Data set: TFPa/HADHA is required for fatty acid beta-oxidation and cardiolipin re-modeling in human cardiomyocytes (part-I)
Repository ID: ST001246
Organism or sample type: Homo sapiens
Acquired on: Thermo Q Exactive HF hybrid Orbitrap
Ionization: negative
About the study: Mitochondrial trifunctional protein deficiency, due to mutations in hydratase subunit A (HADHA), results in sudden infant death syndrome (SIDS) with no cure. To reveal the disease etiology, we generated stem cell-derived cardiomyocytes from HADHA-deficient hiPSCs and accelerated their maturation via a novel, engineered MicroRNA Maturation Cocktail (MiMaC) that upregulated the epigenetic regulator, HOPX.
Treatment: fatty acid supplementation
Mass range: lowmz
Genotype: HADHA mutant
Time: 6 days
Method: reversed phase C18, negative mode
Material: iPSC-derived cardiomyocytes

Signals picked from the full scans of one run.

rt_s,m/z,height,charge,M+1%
84,277.2173,9.7e5,1,21
84,121.9429,1.6e5,-,-
85,470.3488,1.5e5,1,20
86,489.2600,7.6e5,1,26
86,484.3647,6.2e5,1,24
86,361.1875,1.3e5,-,-
86,106.0398,5.8e5,-,-
86,212.0154,5.3e5,-,-
87,214.0804,4.6e5,-,-
87,480.2732,1.8e5,1,20
87,100.9324,9.8e5,-,-
87,130.0399,4.3e5,-,-
87,171.1018,2.0e5,-,-
88,186.1130,1.8e5,-,-
88,697.3577,1.5e5,-,-
88,580.3627,3.7e5,1,39
89,118.9683,1.2e5,-,-
89,301.1598,1.0e6,1,25
89,118.0399,4.7e5,-,-
90,212.0206,6.3e5,-,-
90,122.0347,2.5e5,-,-
90,478.2941,3.6e5,1,29
91,554.3468,1.6e5,1,38
91,212.0967,1.6e5,-,-
91,568.3624,6.3e5,1,30
92,116.9273,8.4e5,-,-
92,327.2330,6.5e5,1,27
92,119.9458,4.9e5,-,-
92,530.2890,1.6e5,1,22
93,127.0001,7.0e5,1,3
93,212.1329,6.8e5,1,11
93,141.0000,4.3e5,-,-
94,436.2835,7.8e5,1,28
94,339.2329,4.2e5,1,24
94,116.9713,2.9e5,-,-
94,143.9904,2.4e5,-,-
94,186.1129,2.0e5,-,-
94,246.9812,1.9e5,-,-
94,181.0086,1.3e5,-,-
95,100.9323,1.0e6,-,-
95,506.2892,3.6e5,1,23
96,116.9273,8.4e5,-,-
97,212.0152,5.3e5,-,-
97,556.3047,2.0e5,1,33
98,143.9145,3.4e5,-,-
98,489.2778,1.7e5,-,-
98,358.2391,1.2e5,-,-
99,544.3181,6.3e5,1,28
99,570.3418,2.8e5,-,-
100,144.0556,3.7e5,-,-
100,636.3502,3.3e5,1,26
100,505.2551,3.0e5,1,34
100,116.0242,2.9e5,-,-
100,494.3256,2.9e5,1,26
100,650.3662,2.7e5,1,43
100,212.0523,1.8e5,-,-
100,626.3213,1.7e5,1,16
100,652.3457,1.5e5,-,-
100,142.0905,1.2e5,-,-
100,130.0399,4.8e5,-,-
100,122.0348,3.4e5,-,-
100,571.3378,2.9e5,1,36
102,462.2994,7.9e5,1,26
102,371.2203,1.4e5,-,-
103,118.0035,2.0e5,-,-
103,385.2360,3.7e5,1,26
103,212.9272,1.7e5,-,-
103,211.2267,1.6e5,-,-
103,361.1916,1.3e5,-,-
104,212.1286,6.8e5,-,-
104,116.9273,8.4e5,-,-
104,215.8997,1.5e5,-,-
104,208.3505,1.4e5,-,-
105,212.0523,1.6e5,-,-
105,132.0192,5.3e5,-,-
105,121.9429,1.9e5,-,-
106,127.0001,7.0e5,-,-
106,212.0204,6.6e5,-,-
106,107.0238,2.4e5,-,-
108,106.0398,5.8e5,-,-
108,119.9458,5.0e5,-,-
108,212.0557,2.4e5,-,-
109,116.9273,8.2e5,-,-
110,361.2363,1.8e5,-,-
110,505.3757,1.3e5,1,29
110,212.9265,1.2e5,-,-
110,204.9701,1.2e5,-,-
111,116.9273,1.0e6,-,-
111,127.0001,8.3e5,-,-
111,338.2703,6.2e5,1,26
111,245.1909,1.8e5,-,-
111,139.0060,1.5e5,-,-
111,344.1356,1.3e5,-,-
111,143.9146,3.7e5,-,-
111,156.0558,1.8e5,-,-
111,148.0506,1.8e5,-,-
111,105.0446,1.5e5,-,-
111,212.1002,1.2e5,-,-
112,181.0086,1.4e5,-,-
112,212.0520,1.2e5,-,-
